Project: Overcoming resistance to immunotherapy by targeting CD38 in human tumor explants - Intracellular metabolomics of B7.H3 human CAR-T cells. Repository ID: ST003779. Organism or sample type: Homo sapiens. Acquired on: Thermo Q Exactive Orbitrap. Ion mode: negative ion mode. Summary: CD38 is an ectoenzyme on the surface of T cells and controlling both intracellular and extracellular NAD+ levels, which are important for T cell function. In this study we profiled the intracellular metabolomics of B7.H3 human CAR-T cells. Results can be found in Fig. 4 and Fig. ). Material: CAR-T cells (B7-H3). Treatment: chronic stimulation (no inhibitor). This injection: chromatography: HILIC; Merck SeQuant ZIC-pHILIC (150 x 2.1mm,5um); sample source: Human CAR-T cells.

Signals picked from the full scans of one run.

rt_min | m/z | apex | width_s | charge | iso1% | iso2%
7.55 | 292.891 | 1.9e5 | 23 | - | - | -
7.55 | 146.072 | 1.8e5 | 14 | - | - | -
7.55 | 462.077 | 1.8e5 | 20 | - | - | -
7.55 | 174.954 | 1.7e5 | 61 | - | - | -
7.55 | 276.060 | 1.7e5 | 13 | - | - | -
7.57 | 453.088 | 5.7e5 | 19 | 1 | 17 | -
7.57 | 254.078 | 4.0e5 | 19 | - | - | -
7.59 | 443.012 | 1.6e6 | 17 | 1 | 18 | -
7.59 | 531.115 | 1.6e6 | 10 | 1 | 19 | 6
7.59 | 169.014 | 8.6e5 | 27 | - | - | -
7.59 | 185.056 | 6.1e5 | 14 | - | - | -
7.59 | 530.119 | 3.7e5 | 12 | - | - | -
7.59 | 225.040 | 2.9e5 | 31 | - | - | -
7.59 | 487.093 | 2.5e5 | 23 | - | - | -
7.59 | 258.061 | 2.4e5 | 56 | - | - | -
7.59 | 151.061 | 2.0e5 | 13 | - | - | -
7.59 | 202.048 | 1.9e5 | 13 | - | - | -
7.59 | 164.083 | 1.8e5 | 16 | - | - | -
7.61 | 259.045 | 1.8e6 | 53 | - | - | -
7.61 | 141.019 | 9.0e5 | 49 | - | - | -
7.61 | 189.090 | 9.0e5 | 10 | - | - | -
7.61 | 243.050 | 8.6e5 | 19 | 1 | 13 | -
7.61 | 113.024 | 6.4e5 | 23 | - | - | -
7.61 | 153.019 | 6.3e5 | 28 | - | - | -
7.61 | 364.039 | 5.6e5 | 19 | - | - | -
7.61 | 258.920 | 4.9e5 | 74 | - | - | -
7.61 | 442.016 | 3.9e5 | 17 | - | - | -
7.61 | 291.072 | 3.7e5 | 16 | - | - | -
7.61 | 134.072 | 3.1e5 | 14 | - | - | -
7.61 | 573.115 | 1.7e5 | 24 | - | - | -
7.63 | 212.075 | 7.5e5 | 12 | - | - | -
7.63 | 125.024 | 3.1e5 | 74 | - | - | -
7.63 | 369.074 | 2.9e5 | 8 | - | - | -
7.63 | 122.967 | 2.3e5 | 71 | - | - | -
7.63 | 139.003 | 2.0e5 | 30 | - | - | -
7.64 | 419.063 | 2.5e5 | 15 | - | - | -
7.66 | 119.035 | 1.5e6 | 23 | - | - | -
7.66 | 374.077 | 1.5e6 | 10 | - | - | -
7.66 | 185.009 | 4.2e5 | 22 | - | - | -
7.66 | 476.104 | 4.0e5 | 12 | 1 | 32 | -
7.66 | 301.067 | 3.5e5 | 22 | - | - | -
7.66 | 197.009 | 2.7e5 | 44 | - | - | -
7.66 | 173.957 | 2.4e5 | 74 | - | - | -
7.66 | 391.069 | 2.2e5 | 13 | - | - | -
7.66 | 285.025 | 2.2e5 | 20 | - | - | -
7.66 | 388.051 | 1.7e5 | 16 | - | - | -
7.68 | 233.047 | 1.6e6 | 10 | 1 | 8 | -
7.68 | 218.035 | 1.5e6 | 10 | 1 | 5 | 31
7.68 | 207.996 | 4.4e5 | 13 | - | - | -
7.68 | 143.072 | 3.6e5 | 28 | - | - | -
7.68 | 232.050 | 3.1e5 | 9 | - | - | -
7.68 | 297.046 | 2.7e5 | 16 | - | - | -
7.68 | 249.042 | 2.7e5 | 15 | - | - | -
7.68 | 364.947 | 2.6e5 | 14 | - | - | -
7.68 | 303.984 | 2.2e5 | 13 | - | - | -
7.70 | 208.993 | 1.5e6 | 14 | - | - | -
7.70 | 406.062 | 9.4e5 | 15 | - | - | -
7.70 | 304.981 | 8.1e5 | 15 | - | - | -
7.70 | 170.046 | 6.7e5 | 19 | - | - | -
7.70 | 305.032 | 6.3e5 | 15 | - | - | -
7.70 | 328.048 | 4.3e5 | 10 | - | - | -
7.70 | 388.001 | 2.6e5 | 15 | - | - | -
7.72 | 215.067 | 6.7e5 | 21 | - | - | -
7.72 | 429.078 | 4.2e5 | 12 | - | - | -
7.72 | 285.974 | 2.9e5 | 15 | - | - | -
7.72 | 345.083 | 2.3e5 | 17 | - | - | -
7.72 | 320.043 | 1.9e5 | 17 | - | - | -
7.74 | 142.014 | 1.3e6 | 22 | - | - | -
7.74 | 286.970 | 1.2e6 | 15 | - | - | -
7.74 | 206.030 | 5.4e5 | 24 | - | - | -
7.74 | 302.051 | 4.0e5 | 22 | - | - | -
7.74 | 278.068 | 2.9e5 | 12 | - | - | -
7.76 | 283.057 | 2.4e5 | 22 | - | - | -
7.76 | 404.047 | 2.2e5 | 14 | - | - | -
7.76 | 407.065 | 2.0e5 | 15 | - | - | -
7.78 | 189.004 | 6.1e5 | 46 | - | - | -
7.78 | 286.056 | 4.0e5 | 16 | - | - | -
7.78 | 352.088 | 3.1e5 | 63 | - | - | -
7.78 | 303.052 | 2.2e5 | 16 | - | - | -
7.78 | 474.086 | 1.8e5 | 15 | - | - | -
7.78 | 276.072 | 1.8e5 | 39 | - | - | -
7.80 | 304.048 | 6.8e5 | 12 | - | - | -
7.80 | 248.077 | 4.4e5 | 53 | - | - | -
7.80 | 209.030 | 4.4e5 | 45 | - | - | -
7.80 | 405.078 | 3.8e5 | 12 | - | - | -
7.80 | 381.031 | 2.6e5 | 46 | - | - | -
7.80 | 448.073 | 1.8e5 | 7 | - | - | -
7.82 | 235.045 | 5.5e5 | 19 | - | - | -
7.84 | 439.089 | 6.1e5 | 17 | - | - | -
7.84 | 414.981 | 2.2e5 | 15 | - | - | -
7.86 | 382.062 | 9.1e5 | 27 | - | - | -
7.86 | 330.046 | 7.4e5 | 22 | - | - | -
7.86 | 364.052 | 5.0e5 | 16 | - | - | -
7.86 | 231.062 | 3.5e5 | 31 | - | - | -
7.86 | 222.098 | 1.9e5 | 12 | - | - | -
7.88 | 294.009 | 5.7e5 | 29 | - | - | -
7.88 | 91.022 | 5.4e5 | 79 | - | - | -
7.88 | 387.057 | 3.7e5 | 32 | - | - | -
7.88 | 425.057 | 3.4e5 | 13 | - | - | -
7.88 | 336.898 | 2.8e5 | 43 | - | - | -
7.88 | 213.051 | 2.2e5 | 23 | - | - | -
7.88 | 365.072 | 1.9e5 | 28 | - | - | -
7.88 | 427.036 | 1.9e5 | 29 | - | - | -
7.90 | 162.041 | 6.5e5 | 36 | - | - | -
7.90 | 229.035 | 5.0e5 | 23 | - | - | -
7.90 | 571.075 | 4.7e5 | 17 | - | - | -
7.90 | 371.987 | 4.5e5 | 31 | - | - | -
7.90 | 572.078 | 3.5e5 | 16 | - | - | -
7.90 | 234.061 | 3.1e5 | 30 | - | - | -
7.90 | 127.040 | 2.2e5 | 17 | - | - | -
7.90 | 370.990 | 1.8e5 | 27 | - | - | -
7.90 | 313.004 | 1.7e5 | 52 | - | - | -
7.91 | 317.051 | 9.9e5 | 20 | 1 | 15 | -
7.91 | 257.030 | 8.5e5 | 17 | 1 | 12 | -
7.91 | 468.104 | 8.3e5 | 17 | - | - | -
7.91 | 381.078 | 8.0e5 | 26 | 1 | 15 | -
7.91 | 364.001 | 6.5e5 | 26 | 1 | 16 | -
7.91 | 377.072 | 5.2e5 | 21 | - | - | -
7.91 | 293.068 | 4.7e5 | 13 | 1 | 30 | -
7.91 | 573.075 | 4.2e5 | 15 | 1 | 28 | -
7.91 | 290.051 | 2.7e5 | 17 | - | - | -
7.91 | 276.931 | 1.9e5 | 75 | - | - | -
7.93 | 144.030 | 4.6e5 | 35 | - | - | -
7.93 | 165.019 | 3.2e5 | 74 | - | - | -
7.93 | 87.020 | 2.9e5 | 12 | - | - | -
7.93 | 216.051 | 2.2e5 | 50 | - | - | -
7.93 | 191.989 | 1.9e5 | 35 | - | - | -
7.93 | 170.985 | 1.9e5 | 8 | - | - | -
7.97 | 322.077 | 5.2e5 | 23 | 1 | 27 | -
7.97 | 405.031 | 3.8e5 | 12 | - | - | -
7.97 | 245.043 | 1.7e5 | 17 | - | - | -
7.99 | 403.060 | 1.4e6 | 27 | 1 | 17 | 12
7.99 | 283.029 | 4.7e5 | 14 | - | - | -
7.99 | 262.056 | 3.3e5 | 27 | - | - | -
7.99 | 370.099 | 2.7e5 | 14 | - | - | -
8.01 | 151.996 | 1.0e6 | 32 | - | - | -
8.01 | 361.006 | 6.6e5 | 17 | 1 | 19 | -
8.01 | 126.998 | 4.3e5 | 8 | - | - | -
8.01 | 379.069 | 2.9e5 | 17 | - | - | -
8.01 | 127.010 | 2.0e5 | 15 | - | - | -
8.01 | 326.982 | 1.7e5 | 28 | - | - | -
8.03 | 378.085 | 2.6e5 | 14 | - | - | -
8.03 | 93.034 | 2.3e5 | 73 | - | - | -
8.05 | 293.051 | 1.2e6 | 26 | - | - | -
8.05 | 363.020 | 1.0e6 | 16 | 1 | 15 | -
8.05 | 131.018 | 4.5e5 | 31 | - | - | -
8.05 | 411.068 | 4.5e5 | 17 | 1 | 22 | -
8.05 | 200.104 | 3.7e5 | 26 | - | - | -
8.05 | 616.087 | 3.1e5 | 24 | - | - | -
8.05 | 275.998 | 1.8e5 | 29 | - | - | -
8.05 | 367.105 | 1.7e5 | 9 | - | - | -
8.07 | 171.041 | 5.4e5 | 13 | - | - | -
8.07 | 164.056 | 4.9e5 | 14 | - | - | -
8.07 | 183.077 | 4.8e5 | 21 | - | - | -
8.07 | 305.000 | 2.7e5 | 28 | - | - | -
8.09 | 95.980 | 9.6e5 | 81 | - | - | -
8.09 | 123.056 | 7.2e5 | 12 | - | - | -
8.09 | 127.000 | 3.1e5 | 10 | - | - | -
8.11 | 153.067 | 9.7e5 | 10 | 1 | 9 | -
8.11 | 255.062 | 8.3e5 | 13 | 1 | 14 | -
8.11 | 319.067 | 3.7e5 | 22 | - | - | -
8.11 | 242.961 | 2.3e5 | 64 | - | - | -
8.11 | 153.019 | 2.2e5 | 17 | - | - | -
8.13 | 331.047 | 1.5e6 | 29 | 1 | 15 | -
8.13 | 194.905 | 9.7e5 | 9 | - | - | -
8.13 | 272.883 | 4.2e5 | 9 | - | - | -
8.13 | 273.025 | 3.2e5 | 37 | - | - | -
8.13 | 116.928 | 3.1e5 | 5 | - | - | -
8.13 | 250.986 | 2.2e5 | 17 | - | - | -
8.13 | 289.961 | 2.1e5 | 15 | - | - | -
8.15 | 76.970 | 1.4e6 | 83 | - | - | -
8.15 | 409.025 | 1.3e6 | 26 | 1 | 18 | -
8.15 | 487.002 | 5.0e5 | 26 | 1 | 27 | -
8.15 | 127.999 | 3.9e5 | 46 | - | - | -
8.15 | 417.010 | 2.6e5 | 22 | - | - | -
8.15 | 204.999 | 1.9e5 | 17 | - | - | -
8.17 | 351.074 | 1.1e6 | 10 | 1 | 12 | -
8.17 | 218.030 | 6.0e5 | 44 | - | - | -
8.17 | 84.009 | 5.0e5 | 83 | - | - | -
8.17 | 389.073 | 4.4e5 | 26 | - | - | -
8.17 | 408.029 | 3.5e5 | 26 | - | - | -
8.17 | 350.078 | 3.1e5 | 9 | - | - | -
8.17 | 390.048 | 2.7e5 | 31 | - | - | -
8.17 | 386.034 | 2.7e5 | 15 | - | - | -
8.17 | 335.077 | 1.9e5 | 13 | - | - | -
8.19 | 361.057 | 4.4e5 | 14 | - | - | -
8.20 | 336.074 | 7.3e5 | 10 | 1 | 13 | -
8.20 | 440.963 | 6.4e5 | 15 | - | - | -
8.20 | 518.940 | 3.3e5 | 14 | - | - | -
8.20 | 243.061 | 2.4e5 | 15 | - | - | -
8.20 | 204.015 | 2.1e5 | 19 | - | - | -
8.22 | 362.986 | 1.6e6 | 16 | 1 | 14 | 9
8.22 | 362.053 | 1.4e6 | 12 | 1 | 16 | -
8.22 | 128.983 | 9.9e5 | 23 | - | - | -
8.22 | 313.020 | 8.0e5 | 24 | 1 | 17 | -
8.22 | 116.983 | 7.0e5 | 38 | - | - | -
8.22 | 96.977 | 6.9e5 | 82 | - | - | -
8.22 | 380.063 | 4.3e5 | 14 | 1 | 17 | -
8.22 | 319.078 | 4.2e5 | 34 | - | - | -
8.22 | 330.052 | 3.5e5 | 16 | - | - | -
8.22 | 375.056 | 2.6e5 | 17 | - | - | -
8.22 | 407.083 | 2.5e5 | 12 | - | - | -
8.22 | 273.061 | 2.3e5 | 39 | - | - | -
8.22 | 439.967 | 2.3e5 | 12 | - | - | -
8.22 | 458.041 | 1.8e5 | 9 | - | - | -
8.22 | 139.975 | 1.7e5 | 75 | - | - | -
8.22 | 431.046 | 1.7e5 | 20 | - | - | -
8.24 | 344.975 | 1.7e6 | 14 | 1 | 16 | 6
8.24 | 376.049 | 4.8e5 | 12 | - | - | -
8.24 | 343.979 | 4.5e5 | 14 | - | - | -
8.24 | 361.990 | 4.3e5 | 14 | - | - | -
8.24 | 433.079 | 2.8e5 | 15 | - | - | -
8.24 | 100.988 | 1.8e5 | 16 | - | - | -
8.26 | 164.038 | 3.0e5 | 10 | - | - | -
8.28 | 201.040 | 9.8e5 | 59 | - | - | -
8.28 | 170.052 | 6.0e5 | 9 | - | - | -
8.28 | 351.037 | 4.3e5 | 14 | - | - | -
8.28 | 422.953 | 4.1e5 | 15 | - | - | -
8.28 | 290.088 | 3.1e5 | 14 | - | - | -
8.28 | 378.048 | 2.1e5 | 13 | - | - | -
8.28 | 414.967 | 1.8e5 | 14 | - | - | -
8.30 | 355.051 | 1.1e6 | 16 | 1 | 15 | -
8.30 | 344.030 | 5.4e5 | 13 | - | - | -
8.30 | 336.989 | 3.0e5 | 14 | - | - | -
8.30 | 219.175 | 3.0e5 | 80 | - | - | -
8.32 | 477.069 | 5.5e5 | 13 | - | - | -
8.32 | 359.023 | 5.0e5 | 12 | - | - | -
8.32 | 431.030 | 2.4e5 | 9 | - | - | -
8.32 | 413.020 | 1.9e5 | 8 | - | - | -
8.34 | 363.037 | 1.8e6 | 15 | 1 | 15 | -
8.34 | 373.069 | 1.1e6 | 7 | 1 | 15 | -
8.34 | 353.089 | 9.8e5 | 7 | 1 | 14 | -
8.34 | 365.083 | 9.6e5 | 8 | - | - | -
8.34 | 381.048 | 5.9e5 | 14 | - | - | -
8.34 | 362.041 | 4.7e5 | 14 | - | - | -
8.34 | 370.868 | 1.9e5 | 7 | - | - | -
8.36 | 294.083 | 4.1e5 | 13 | - | - | -
8.36 | 272.943 | 3.0e5 | 8 | - | - | -
8.36 | 270.945 | 2.9e5 | 6 | - | - | -
8.36 | 333.027 | 2.7e5 | 10 | - | - | -
8.36 | 321.027 | 2.5e5 | 12 | - | - | -
8.36 | 353.036 | 2.1e5 | 15 | - | - | -
8.36 | 319.047 | 2.1e5 | 10 | - | - | -
8.38 | 181.071 | 1.6e6 | 10 | - | - | -
8.38 | 165.029 | 9.5e5 | 8 | - | - | -
8.38 | 335.021 | 4.7e5 | 9 | - | - | -
8.38 | 175.013 | 2.2e5 | 23 | - | - | -
8.38 | 272.021 | 1.7e5 | 13 | - | - | -
8.40 | 185.056 | 3.6e5 | 9 | - | - | -
8.40 | 346.991 | 3.5e5 | 6 | - | - | -
8.40 | 345.074 | 2.6e5 | 5 | - | - | -
8.40 | 356.110 | 1.7e5 | 14 | - | - | -
8.42 | 212.056 | 1.0e6 | 17 | - | - | -
8.42 | 293.068 | 9.7e5 | 15 | - | - | -
8.42 | 178.815 | 3.6e5 | 3 | - | - | -
8.42 | 325.094 | 3.5e5 | 9 | - | - | -
8.42 | 176.817 | 2.0e5 | 5 | - | - | -
8.42 | 100.988 | 1.8e5 | 14 | - | - | -
8.44 | 157.011 | 5.9e5 | 7 | - | - | -
8.44 | 411.021 | 3.2e5 | 5 | - | - | -
8.44 | 353.070 | 3.1e5 | 7 | - | - | -
8.46 | 351.054 | 1.6e6 | 9 | - | - | -
8.46 | 136.891 | 8.9e5 | 12 | - | - | -
8.46 | 304.048 | 5.0e5 | 9 | - | - | -
8.46 | 371.028 | 4.1e5 | 7 | - | - | -
8.46 | 507.057 | 3.2e5 | 8 | - | - | -
8.46 | 194.996 | 2.6e5 | 12 | - | - | -
8.47 | 313.022 | 1.6e6 | 8 | - | - | -
8.47 | 254.078 | 8.4e5 | 14 | - | - | -
8.47 | 343.033 | 6.0e5 | 8 | - | - | -
8.47 | 334.991 | 5.6e5 | 15 | - | - | -
8.47 | 331.088 | 3.4e5 | 8 | - | - | -
8.47 | 222.999 | 2.9e5 | 6 | - | - | -
8.49 | 199.805 | 1.3e6 | 9 | - | - | -
8.49 | 165.047 | 1.0e6 | 10 | - | - | -
8.49 | 136.863 | 5.8e5 | 17 | - | - | -
8.49 | 164.836 | 4.8e5 | 8 | - | - | -
8.49 | 194.985 | 3.9e5 | 5 | - | - | -
8.49 | 160.030 | 2.9e5 | 7 | - | - | -
8.49 | 163.001 | 2.1e5 | 7 | - | - | -
8.51 | 132.868 | 1.2e6 | 16 | - | - | -
8.51 | 192.988 | 1.2e6 | 8 | - | - | -
8.51 | 162.839 | 1.1e6 | 14 | - | - | -
8.51 | 352.057 | 4.2e5 | 9 | - | - | -
8.51 | 222.980 | 4.0e5 | 13 | - | - | -
8.51 | 162.969 | 4.0e5 | 13 | - | - | -
8.51 | 423.075 | 3.8e5 | 7 | - | - | -
8.51 | 101.004 | 3.5e5 | 7 | - | - | -
8.51 | 301.077 | 3.5e5 | 7 | - | - | -
8.53 | 163.032 | 1.5e6 | 14 | - | - | -
8.53 | 163.017 | 1.3e6 | 13 | - | - | -
8.53 | 161.026 | 1.1e6 | 10 | - | - | -
8.53 | 203.036 | 1.1e6 | 7 | - | - | -
8.53 | 369.013 | 9.4e5 | 12 | - | - | -
8.53 | 135.037 | 9.2e5 | 13 | - | - | -
8.53 | 220.983 | 8.8e5 | 13 | - | - | -
8.53 | 290.056 | 8.2e5 | 7 | - | - | -
8.53 | 325.058 | 3.9e5 | 13 | - | - | -
8.53 | 163.080 | 3.7e5 | 9 | - | - | -
8.53 | 276.040 | 3.7e5 | 10 | - | - | -
8.53 | 76.763 | 3.6e5 | 12 | - | - | -
8.53 | 331.067 | 3.3e5 | 10 | - | - | -
8.53 | 163.047 | 3.0e5 | 8 | - | - | -
8.53 | 385.025 | 2.0e5 | 12 | - | - | -
8.55 | 163.030 | 1.2e6 | 12 | - | - | -
8.55 | 386.089 | 1.1e6 | 7 | - | - | -
8.55 | 154.998 | 9.2e5 | 50 | - | - | -
8.55 | 231.031 | 5.1e5 | 8 | - | - | -
8.55 | 135.073 | 4.8e5 | 6 | - | - | -
8.55 | 332.042 | 4.5e5 | 22 | - | - | -
8.55 | 249.042 | 3.2e5 | 8 | - | - | -
8.55 | 292.072 | 2.9e5 | 13 | - | - | -
8.55 | 233.047 | 2.7e5 | 10 | - | - | -
8.57 | 277.037 | 1.7e6 | 7 | - | - | -
8.57 | 345.026 | 1.1e6 | 12 | - | - | -
8.57 | 134.865 | 9.8e5 | 15 | - | - | -
8.57 | 247.026 | 7.6e5 | 5 | - | - | -
8.57 | 213.051 | 7.5e5 | 5 | - | - | -
8.57 | 414.085 | 7.3e5 | 7 | - | - | -
8.57 | 316.035 | 6.8e5 | 9 | - | - | -
8.57 | 247.062 | 5.5e5 | 16 | - | - | -
8.57 | 449.073 | 3.4e5 | 17 | - | - | -
8.57 | 91.740 | 2.6e5 | 22 | - | - | -
8.59 | 305.032 | 1.5e6 | 8 | - | - | -
8.59 | 189.021 | 1.4e6 | 10 | - | - | -
8.59 | 185.009 | 1.4e6 | 10 | - | - | -
8.59 | 259.045 | 1.4e6 | 12 | - | - | -
8.59 | 411.021 | 1.2e6 | 5 | - | - | -
8.59 | 268.017 | 1.1e6 | 7 | - | - | -
8.59 | 353.053 | 1.1e6 | 10 | - | - | -
8.59 | 383.026 | 1.0e6 | 9 | - | - | -
8.59 | 363.073 | 8.4e5 | 8 | - | - | -
8.59 | 391.069 | 8.4e5 | 8 | - | - | -
8.59 | 410.025 | 8.3e5 | 6 | - | - | -
8.59 | 343.051 | 6.7e5 | 9 | - | - | -
8.59 | 362.041 | 6.3e5 | 24 | - | - | -
8.59 | 215.067 | 5.3e5 | 14 | - | - | -
8.59 | 184.985 | 4.7e5 | 10 | - | - | -
8.59 | 382.030 | 4.6e5 | 8 | - | - | -
8.59 | 322.047 | 3.6e5 | 17 | - | - | -
8.61 | 266.001 | 1.8e6 | 8 | - | - | -
8.61 | 362.986 | 1.3e6 | 7 | - | - | -
8.61 | 323.042 | 1.1e6 | 10 | - | - | -
8.61 | 277.056 | 9.8e5 | 26 | - | - | -
8.61 | 246.056 | 8.4e5 | 22 | - | - | -
8.61 | 124.988 | 8.4e5 | 5 | - | - | -
8.61 | 354.067 | 8.2e5 | 9 | - | - | -
8.61 | 263.040 | 7.9e5 | 7 | - | - | -
8.61 | 343.979 | 7.2e5 | 5 | - | - | -
8.61 | 381.048 | 7.0e5 | 6 | - | - | -
8.61 | 218.038 | 4.4e5 | 5 | - | - | -
8.61 | 248.054 | 3.9e5 | 18 | - | - | -
8.61 | 217.048 | 3.8e5 | 9 | - | - | -
8.61 | 200.104 | 3.7e5 | 6 | - | - | -
8.61 | 346.991 | 3.4e5 | 8 | - | - | -
8.61 | 73.029 | 3.4e5 | 24 | - | - | -
8.63 | 290.068 | 1.1e6 | 7 | - | - | -
8.63 | 293.050 | 9.6e5 | 22 | - | - | -
8.63 | 364.069 | 9.5e5 | 6 | - | - | -
8.63 | 281.050 | 8.8e5 | 9 | - | - | -
8.63 | 353.089 | 6.1e5 | 5 | - | - | -
8.63 | 141.019 | 5.7e5 | 8 | - | - | -
8.63 | 152.884 | 5.4e5 | 10 | - | - | -
8.63 | 88.988 | 5.4e5 | 21 | - | - | -
8.63 | 276.931 | 5.2e5 | 18 | - | - | -
8.63 | 257.030 | 5.1e5 | 9 | - | - | -
8.63 | 216.051 | 5.1e5 | 12 | - | - | -
8.63 | 83.025 | 4.6e5 | 23 | - | - | -
8.63 | 110.899 | 4.5e5 | 20 | - | - | -
8.63 | 86.025 | 4.2e5 | 16 | - | - | -
8.63 | 248.077 | 4.1e5 | 22 | - | - | -
8.63 | 188.024 | 3.3e5 | 9 | - | - | -
8.63 | 210.842 | 3.2e5 | 7 | - | - | -
8.65 | 289.037 | 1.6e6 | 9 | - | - | -
8.65 | 330.918 | 1.4e6 | 20 | - | - | -
8.65 | 144.966 | 1.3e6 | 8 | - | - | -
8.65 | 279.071 | 1.3e6 | 12 | - | - | -
8.65 | 145.034 | 1.1e6 | 14 | - | - | -
8.65 | 247.994 | 1.1e6 | 12 | - | - | -
8.65 | 100.040 | 1.0e6 | 16 | - | - | -
8.65 | 200.020 | 1.0e6 | 9 | - | - | -
8.65 | 261.072 | 9.7e5 | 12 | - | - | -
8.65 | 350.077 | 8.4e5 | 7 | - | - | -
8.65 | 156.030 | 8.2e5 | 6 | - | - | -
8.65 | 227.067 | 7.6e5 | 10 | - | - | -
8.65 | 228.009 | 7.5e5 | 17 | - | - | -
8.65 | 138.019 | 7.2e5 | 7 | - | - | -
8.65 | 333.027 | 7.1e5 | 7 | - | - | -
8.65 | 162.040 | 7.1e5 | 21 | - | - | -
8.65 | 268.800 | 7.1e5 | 7 | - | - | -
8.65 | 318.064 | 7.0e5 | 7 | - | - | -
8.65 | 332.915 | 6.8e5 | 10 | - | - | -
8.65 | 350.041 | 6.4e5 | 18 | - | - | -
8.65 | 262.056 | 6.0e5 | 10 | - | - | -
8.65 | 158.993 | 5.3e5 | 16 | - | - | -
8.65 | 319.047 | 5.0e5 | 7 | - | - | -
8.65 | 335.089 | 5.0e5 | 8 | - | - | -
8.65 | 98.025 | 3.5e5 | 12 | - | - | -
8.65 | 307.095 | 3.3e5 | 7 | - | - | -
8.65 | 241.035 | 3.3e5 | 13 | - | - | -
